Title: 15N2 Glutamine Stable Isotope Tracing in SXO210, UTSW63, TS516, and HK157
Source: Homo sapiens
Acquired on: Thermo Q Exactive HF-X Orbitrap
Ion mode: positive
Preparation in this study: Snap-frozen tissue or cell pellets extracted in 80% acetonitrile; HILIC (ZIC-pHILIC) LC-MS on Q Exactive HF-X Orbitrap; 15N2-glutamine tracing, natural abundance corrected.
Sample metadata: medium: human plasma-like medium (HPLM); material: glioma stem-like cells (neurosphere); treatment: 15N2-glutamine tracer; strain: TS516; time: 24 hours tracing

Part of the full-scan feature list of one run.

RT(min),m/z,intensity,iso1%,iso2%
8.31,414.987,1.4e5,-,-
8.31,482.196,1.2e5,-,-
8.31,111.055,1.2e5,-,-
8.31,140.985,1.1e5,-,-
8.31,358.121,9.6e4,-,-
8.33,104.126,1.9e5,-,-
8.33,374.094,8.8e4,-,-
8.33,170.096,7.3e4,-,-
8.35,184.057,3.8e5,-,-
8.35,222.013,1.7e5,-,-
8.35,104.113,9.2e4,-,-
8.37,206.039,3.2e5,-,-
8.38,226.068,8.1e4,-,-
8.38,361.073,5.7e4,-,-
8.40,215.964,2.3e5,-,-
8.40,370.982,2.3e5,-,-
8.40,511.094,2.0e5,-,-
8.40,209.956,1.8e5,-,-
8.40,355.008,1.7e5,-,-
8.40,231.937,1.3e5,-,-
8.40,204.086,8.1e4,-,-
8.40,276.047,7.5e4,-,-
8.40,156.026,7.1e4,-,-
8.40,408.938,6.8e4,-,-
8.40,212.021,6.5e4,-,-
8.40,355.987,5.5e4,-,-
8.40,308.063,4.7e4,-,-
8.40,638.125,2.4e4,-,-
8.42,74.023,4.1e5,-,-
8.42,333.026,2.3e5,-,-
8.42,116.034,2.3e5,-,-
8.42,74.024,1.8e5,-,-
8.42,349.000,1.7e5,-,-
8.42,366.107,1.1e5,-,-
8.42,386.956,1.0e5,-,-
8.42,392.964,9.4e4,-,-
8.42,242.041,9.2e4,-,-
8.42,260.073,8.8e4,-,-
8.42,364.974,8.7e4,-,-
8.42,533.077,8.1e4,-,-
